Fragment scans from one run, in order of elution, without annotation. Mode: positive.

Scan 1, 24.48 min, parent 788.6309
{"peakList": [[124.999,64],[153.134,26],[184.074,105],[279.197,35],[375.095,26],[393.294,30],[489.220,48],[504.234,34],[509.758,40],[647.472,32],[690.471,36],[735.456,34],[757.576,34],[758.547,87],[758.759,33],[780.563,34],[782.531,39],[788.623,999]]}

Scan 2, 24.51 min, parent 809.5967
{"peakList": [[104.101,324],[115.081,542],[117.086,802],[124.996,999],[184.071,798],[284.703,734],[291.226,414],[299.722,265],[325.196,265],[343.247,286],[348.736,260],[407.302,282],[493.341,294],[586.427,282],[644.467,478],[700.487,346],[702.516,393],[760.544,299]]}

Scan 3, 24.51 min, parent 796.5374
{"peakList": [[105.065,266],[115.072,337],[184.083,506],[389.257,526],[391.741,279],[531.280,279],[545.542,260],[620.795,350],[655.545,415],[656.556,500],[677.429,260],[707.494,260],[735.484,260],[737.453,934],[738.469,999],[739.483,286],[780.542,908],[782.590,325]]}

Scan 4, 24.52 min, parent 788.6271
{"peakList": [[98.982,32],[124.998,157],[146.971,41],[184.074,55],[304.129,41],[417.225,29],[485.347,35],[548.344,47],[600.473,30],[603.543,35],[690.482,31],[756.305,32],[758.538,33],[770.637,41],[772.558,35],[780.536,55],[781.533,37],[788.623,999]]}

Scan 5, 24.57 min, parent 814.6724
{"peakList": [[184.078,70],[264.264,26],[279.182,24],[291.306,30],[296.222,25],[371.770,32],[412.273,32],[583.929,28],[684.514,24],[716.555,25],[747.847,33],[758.111,28],[758.569,999],[758.839,72],[759.096,26],[759.565,514],[760.552,41],[814.664,255]]}

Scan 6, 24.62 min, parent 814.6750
{"peakList": [[125.000,26],[184.075,30],[279.224,25],[292.315,31],[314.217,41],[319.769,25],[341.339,25],[493.395,25],[593.409,25],[650.408,25],[701.510,31],[758.563,999],[759.567,366],[760.393,26],[760.569,44],[799.578,38],[800.637,26],[814.666,174]]}

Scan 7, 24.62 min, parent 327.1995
{"peakList": [[98.001,69],[136.937,162],[236.271,54],[283.053,88],[283.174,999],[283.709,64],[309.208,49],[325.160,59]]}

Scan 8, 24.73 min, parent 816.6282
{"peakList": [[309.175,116],[349.757,121],[471.332,105],[529.416,99],[541.398,121],[591.424,105],[603.644,135],[693.467,121],[702.501,107],[730.788,113],[748.496,116],[758.567,848],[759.571,999],[760.573,564],[761.575,198],[779.031,124],[781.453,102],[784.520,107]]}

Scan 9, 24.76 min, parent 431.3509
{"peakList": [[95.088,999],[109.110,945],[167.078,678],[193.089,446],[277.173,910],[283.184,732],[291.298,375],[317.228,464],[327.199,857],[359.157,678],[385.329,945],[396.208,928],[405.364,767],[415.198,660],[415.318,500],[416.267,410],[427.332,482],[429.320,928]]}

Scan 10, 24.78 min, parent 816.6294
{"peakList": [[99.075,221],[104.108,100],[115.073,163],[131.108,95],[284.712,107],[319.747,121],[320.216,119],[331.091,98],[357.188,100],[401.308,121],[470.334,126],[504.857,93],[524.405,114],[550.345,102],[592.382,102],[758.568,799],[759.567,999],[760.586,280]]}

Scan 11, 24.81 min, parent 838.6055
{"peakList": [[97.059,354],[99.078,723],[115.071,999],[117.095,763],[256.182,370],[284.700,432],[285.222,496],[341.191,448],[352.273,354],[407.292,566],[470.322,849],[474.351,385],[529.381,590],[586.386,409],[644.463,480],[708.469,472],[761.519,393],[823.547,464]]}

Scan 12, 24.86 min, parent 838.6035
{"peakList": [[99.076,567],[115.075,550],[117.088,677],[118.091,686],[257.160,491],[261.173,508],[285.217,491],[299.716,491],[342.740,863],[343.233,795],[395.261,728],[435.312,626],[586.428,575],[644.458,601],[685.446,855],[702.502,999],[816.535,677],[838.606,838]]}

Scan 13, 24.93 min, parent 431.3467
{"peakList": [[137.060,102],[145.104,66],[227.273,68],[287.201,63],[301.206,91],[311.305,116],[316.149,88],[330.265,77],[345.313,70],[347.275,77],[365.293,68],[375.283,79],[403.357,86],[404.408,70],[414.474,100],[429.223,86],[429.341,168],[431.345,999]]}

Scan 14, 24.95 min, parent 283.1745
{"peakList": [[104.049,765],[105.029,999],[108.049,893],[133.124,701],[138.007,680],[141.041,170],[223.845,319],[271.068,191],[281.071,170]]}

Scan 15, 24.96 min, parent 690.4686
{"peakList": [[95.084,11],[98.990,27],[100.985,12],[124.995,83],[184.067,42],[310.174,11],[496.321,11],[519.601,11],[547.467,35],[621.670,15],[647.566,11],[658.445,15],[673.453,15],[675.443,13],[688.461,77],[688.599,21],[688.766,10],[690.469,999]]}

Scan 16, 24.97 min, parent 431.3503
{"peakList": [[107.082,118],[108.049,91],[109.066,164],[123.071,79],[129.102,75],[137.094,100],[147.076,114],[149.068,77],[291.205,83],[301.212,160],[311.250,120],[361.300,97],[411.350,91],[413.351,147],[414.395,77],[415.261,89],[429.475,100],[431.349,999]]}

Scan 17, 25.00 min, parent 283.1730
{"peakList": [[117.047,125],[123.083,416],[125.011,999],[133.084,645]]}

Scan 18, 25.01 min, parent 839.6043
{"peakList": [[271.212,662],[280.179,481],[309.239,554],[476.285,578],[535.331,554],[590.344,470],[603.528,457],[629.451,433],[645.487,505],[689.442,445],[707.471,722],[756.378,445],[758.576,879],[765.490,433],[780.581,457],[784.568,903],[786.594,433],[824.531,999]]}

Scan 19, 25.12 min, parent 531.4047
{"peakList": [[91.049,111],[96.074,111],[100.045,91],[101.079,107],[103.034,115],[104.996,944],[105.080,97],[105.986,115],[111.134,127],[155.074,77],[273.200,146],[330.279,83],[331.298,77],[345.216,253],[389.264,999],[390.269,178],[392.298,87],[431.361,111]]}

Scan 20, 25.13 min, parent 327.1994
{"peakList": [[106.060,152],[133.078,30],[140.945,104],[248.978,39],[277.186,161],[279.100,122],[280.111,230],[281.100,165],[283.171,999],[285.106,165],[309.295,117],[312.205,148]]}

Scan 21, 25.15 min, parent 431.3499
{"peakList": [[107.082,86],[109.092,48],[111.078,31],[119.091,60],[135.081,91],[137.092,39],[261.193,40],[275.206,58],[277.237,51],[287.199,74],[289.218,37],[318.249,37],[319.257,45],[345.265,41],[359.287,52],[411.349,44],[429.370,999],[431.350,480]]}

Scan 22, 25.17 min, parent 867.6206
{"peakList": [[97.060,313],[117.089,313],[284.714,440],[313.723,365],[314.221,738],[378.272,336],[400.776,328],[411.274,336],[425.368,313],[453.286,336],[475.280,999],[515.334,358],[587.436,447],[645.472,470],[650.411,365],[766.483,380],[819.570,418],[823.559,350]]}

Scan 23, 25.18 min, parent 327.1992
{"peakList": [[57.964,50],[96.922,113],[114.123,89],[126.911,32],[268.268,159],[268.748,39],[280.098,149],[283.174,999],[283.925,28],[284.028,28],[284.163,57],[284.945,21],[296.068,131],[307.729,42],[308.177,131],[325.283,124]]}

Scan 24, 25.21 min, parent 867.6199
{"peakList": [[115.065,595],[117.085,561],[118.095,539],[291.216,707],[313.731,483],[374.240,561],[377.260,483],[466.316,505],[470.368,471],[475.275,471],[533.312,999],[562.841,494],[571.381,483],[591.357,719],[644.456,775],[649.422,965],[824.548,808],[859.590,584]]}

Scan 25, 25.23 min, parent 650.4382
{"peakList": [[122.101,21],[125.001,93],[184.065,24],[263.250,27],[276.042,21],[282.269,22],[309.262,31],[337.258,31],[496.336,29],[522.380,20],[552.378,21],[617.157,20],[619.492,19],[633.419,23],[635.399,29],[647.649,22],[648.446,38],[650.438,999]]}

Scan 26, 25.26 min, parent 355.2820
{"peakList": [[95.082,160],[127.107,104],[344.130,16],[355.280,999]]}

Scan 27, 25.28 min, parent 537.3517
{"peakList": [[264.282,152],[283.243,291],[298.337,238],[313.820,152],[327.105,159],[327.205,999],[341.260,192],[348.208,258],[361.694,238],[367.307,93],[372.232,377],[395.339,139],[453.334,225],[472.335,179],[476.285,152],[534.124,126],[535.262,232],[535.371,245]]}

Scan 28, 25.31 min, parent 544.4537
{"peakList": [[131.107,283],[149.124,250],[177.110,383],[263.226,316],[265.172,233],[283.165,308],[291.265,341],[327.257,999],[329.243,266],[355.290,483],[364.274,483],[371.248,400],[385.217,225],[507.546,258],[510.345,258],[525.402,366],[527.386,333],[529.370,275]]}

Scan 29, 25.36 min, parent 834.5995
{"peakList": [[99.080,361],[115.069,331],[117.101,155],[184.094,170],[290.774,277],[291.227,349],[314.221,173],[337.225,158],[374.743,173],[451.382,173],[472.335,158],[584.398,197],[586.401,182],[645.449,176],[686.030,158],[782.033,176],[818.609,161],[834.607,999]]}

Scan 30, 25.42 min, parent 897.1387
{"peakList": [[116.077,373],[159.133,373],[287.179,596],[400.233,383],[416.258,363],[417.242,999],[475.299,666],[544.328,484],[573.326,323],[591.335,383],[650.405,323],[650.696,434],[706.504,394],[707.435,504],[714.781,464],[788.479,343],[823.498,424],[881.541,464]]}

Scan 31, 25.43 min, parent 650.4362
{"peakList": [[98.980,92],[104.101,33],[109.116,20],[117.092,26],[124.996,47],[126.052,28],[184.073,67],[281.265,27],[309.293,54],[374.236,22],[446.344,25],[478.309,28],[547.309,25],[615.494,25],[629.602,51],[630.595,52],[648.417,126],[650.436,999]]}

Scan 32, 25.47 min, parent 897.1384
{"peakList": [[329.235,428],[337.210,263],[389.297,390],[413.302,255],[475.285,398],[524.593,368],[529.373,360],[531.296,518],[533.331,428],[534.332,999],[592.373,263],[707.442,571],[708.450,285],[778.441,323],[804.660,270],[824.532,353],[881.713,255],[882.653,255]]}

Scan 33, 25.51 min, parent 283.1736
{"peakList": [[97.091,636],[117.054,590],[125.025,999],[133.089,530],[138.035,651],[255.091,772],[257.064,575]]}

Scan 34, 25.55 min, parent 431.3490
{"peakList": [[107.099,55],[109.062,90],[111.076,52],[115.065,58],[138.056,57],[161.059,50],[167.070,101],[286.039,57],[291.192,96],[319.223,65],[346.275,50],[349.189,61],[375.347,55],[403.357,97],[404.355,61],[413.348,135],[429.346,80],[431.350,999]]}

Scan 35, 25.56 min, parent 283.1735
{"peakList": [[89.030,999],[91.059,796],[133.080,611],[259.071,721]]}

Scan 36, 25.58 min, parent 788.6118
{"peakList": [[125.012,66],[184.063,54],[185.077,48],[267.993,78],[325.041,47],[342.123,49],[368.220,56],[384.694,63],[397.370,48],[497.338,47],[503.314,44],[603.562,68],[604.540,47],[649.495,46],[653.448,44],[703.706,48],[772.548,63],[788.612,999]]}

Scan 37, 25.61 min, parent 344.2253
{"peakList": [[89.048,76],[116.081,59],[120.978,58],[131.977,27],[133.083,173],[177.106,119],[283.175,277],[301.072,47],[311.243,34],[326.658,24],[326.982,33],[327.200,999],[328.205,239],[328.768,35],[329.178,74],[332.319,28],[333.815,34],[340.334,27]]}

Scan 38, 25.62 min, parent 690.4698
{"peakList": [[107.075,31],[119.082,30],[125.000,88],[184.071,30],[269.187,26],[276.196,33],[331.256,25],[475.290,36],[547.460,135],[548.476,82],[558.500,26],[586.413,32],[616.338,28],[658.407,30],[671.486,32],[677.470,26],[688.465,123],[690.467,999]]}

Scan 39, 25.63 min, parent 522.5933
{"peakList": [[111.095,17],[119.080,20],[270.311,49],[298.347,41],[299.361,40],[333.205,18],[377.272,20],[383.264,16],[418.333,20],[432.066,19],[440.976,20],[454.340,18],[477.858,19],[489.350,18],[495.833,19],[507.381,22],[520.525,21],[522.593,999]]}

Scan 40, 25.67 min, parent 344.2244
{"peakList": [[86.047,13],[90.114,13],[132.938,28],[133.080,362],[151.095,42],[283.168,71],[284.164,34],[284.952,18],[300.113,55],[326.891,24],[327.038,18],[327.202,999],[327.844,12],[328.209,110],[329.145,17],[329.309,12],[332.831,13],[342.389,31]]}

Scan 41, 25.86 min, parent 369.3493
{"peakList": [[91.050,92],[93.066,37],[95.081,134],[105.067,152],[106.068,46],[107.088,42],[109.098,90],[111.129,27],[119.086,92],[133.096,51],[135.107,41],[147.115,57],[274.262,29],[287.269,47],[295.982,25],[313.296,37],[362.200,26],[369.344,999]]}

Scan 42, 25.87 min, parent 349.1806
{"peakList": [[211.453,140],[327.620,999]]}

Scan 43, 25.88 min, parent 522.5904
{"peakList": [[313.881,294],[327.191,323],[327.799,411],[362.208,646],[441.236,235],[519.879,529],[520.350,999]]}

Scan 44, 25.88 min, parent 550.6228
{"peakList": [[141.280,139],[426.284,999],[463.579,278]]}

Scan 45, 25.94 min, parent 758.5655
{"peakList": [[104.099,33],[124.993,67],[261.194,21],[463.835,58],[539.271,28],[547.314,38],[573.527,62],[618.037,28],[618.458,26],[722.207,48],[754.514,14],[755.157,40],[755.499,26],[756.260,15],[758.564,999]]}

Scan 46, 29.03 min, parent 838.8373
{"peakList": [[158.973,23],[247.905,12],[294.936,101],[295.935,32],[359.019,16],[362.668,11],[362.926,93],[394.300,11],[415.792,12],[430.912,999],[431.189,12],[431.916,387],[432.922,51],[471.937,19],[537.261,11],[566.893,45],[567.890,20],[586.424,11]]}

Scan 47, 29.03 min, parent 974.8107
{"peakList": [[158.959,62],[294.936,116],[362.917,58],[363.028,16],[418.773,19],[430.240,16],[430.780,19],[430.911,999],[431.413,21],[431.914,276],[432.917,27],[498.894,26],[566.896,43],[567.886,24],[634.877,20],[702.855,85],[703.860,50],[704.866,28]]}

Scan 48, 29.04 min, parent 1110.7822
{"peakList": [[158.963,111],[294.937,207],[295.937,17],[362.922,74],[430.910,999],[431.909,71],[432.903,20],[471.927,31],[566.883,369],[567.876,37],[634.863,39],[702.863,348],[703.866,28],[838.830,451],[839.848,66],[840.852,36],[906.798,29],[974.809,59]]}

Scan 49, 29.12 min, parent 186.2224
{"peakList": [[94.966,290],[98.955,290],[100.035,80],[100.884,72],[101.969,138],[113.107,58],[116.963,717],[117.979,999],[118.963,188],[121.075,217],[124.079,384],[126.975,355],[130.157,282],[130.980,282],[131.073,297],[139.998,268],[143.991,210]]}

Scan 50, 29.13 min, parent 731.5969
{"peakList": [[120.114,44],[184.067,115],[301.228,105],[315.930,55],[327.795,65],[375.902,92],[431.901,94],[442.835,99],[461.191,84],[594.853,89],[600.389,63],[636.498,105],[700.441,99],[713.433,84],[714.337,42],[723.551,44],[729.584,65],[731.603,999]]}

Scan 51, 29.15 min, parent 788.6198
{"peakList": [[130.837,106],[185.068,242],[237.108,185],[294.936,216],[326.939,211],[362.926,150],[431.896,92],[442.843,154],[479.862,154],[518.831,145],[519.208,92],[587.397,106],[605.518,128],[667.783,136],[691.402,189],[727.087,158],[755.525,163],[788.629,999]]}

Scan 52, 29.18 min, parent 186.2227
{"peakList": [[116.971,999],[117.973,656],[118.962,858],[119.985,227],[122.963,67],[128.133,313],[128.951,227],[130.163,215],[149.937,55]]}

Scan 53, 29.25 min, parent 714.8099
{"peakList": [[302.153,100],[330.952,123],[355.275,100],[375.998,97],[430.894,155],[440.860,100],[442.864,258],[444.865,108],[445.874,94],[504.598,129],[538.873,123],[573.476,103],[577.844,103],[578.842,999],[579.888,100],[580.888,188],[653.383,97],[712.487,173]]}

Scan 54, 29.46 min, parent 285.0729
{"peakList": [[98.996,27],[105.021,7],[116.073,24],[117.054,76],[119.100,25],[122.851,6],[127.006,58],[141.021,27],[150.001,10],[152.021,29],[154.066,6],[172.079,6],[193.094,41],[255.901,6],[258.092,23],[259.066,60],[285.076,999]]}

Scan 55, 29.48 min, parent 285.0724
{"peakList": [[88.944,14],[89.041,22],[93.056,27],[115.998,23],[118.062,74],[127.009,30],[132.964,24],[193.083,30],[257.045,42],[277.121,24],[285.074,999]]}

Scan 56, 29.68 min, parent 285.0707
{"peakList": [[89.938,300],[97.961,420],[104.041,610],[105.045,560],[105.095,190],[107.945,460],[116.047,810],[117.054,350],[118.057,420],[119.065,370],[125.017,610],[149.967,430],[153.054,340],[193.072,390],[195.081,290],[221.112,440],[257.072,999],[259.085,240]]}

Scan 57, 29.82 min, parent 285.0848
{"peakList": [[89.032,400],[91.077,113],[92.052,365],[102.898,304],[104.043,347],[106.065,339],[117.053,356],[118.055,417],[119.065,113],[124.957,96],[125.013,130],[143.056,860],[154.063,417],[199.895,87],[257.079,999],[259.068,347],[265.709,122]]}

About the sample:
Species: Homo sapiens
MS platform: micrOTOF-Q II
Preparation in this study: Venous blood extracted with acetonitrile-methanol (1:1); reverse phase C18 LC, electrospray positive mode on a micrOTOF-Q II.
Extract: acetonitrile-methanol (1:1)
Material: blood
Method: reverse phase C18, ESI positive, micrOTOF-Q II
Clinical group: COVID-19 (SARS-CoV-2), hospitalized
Study: Randomized clinical trial for the treatment of moderate to severe cases of the disease caused by the new coronavirus-2019 with chloroquine and placebo versus chloroquine and colchicine
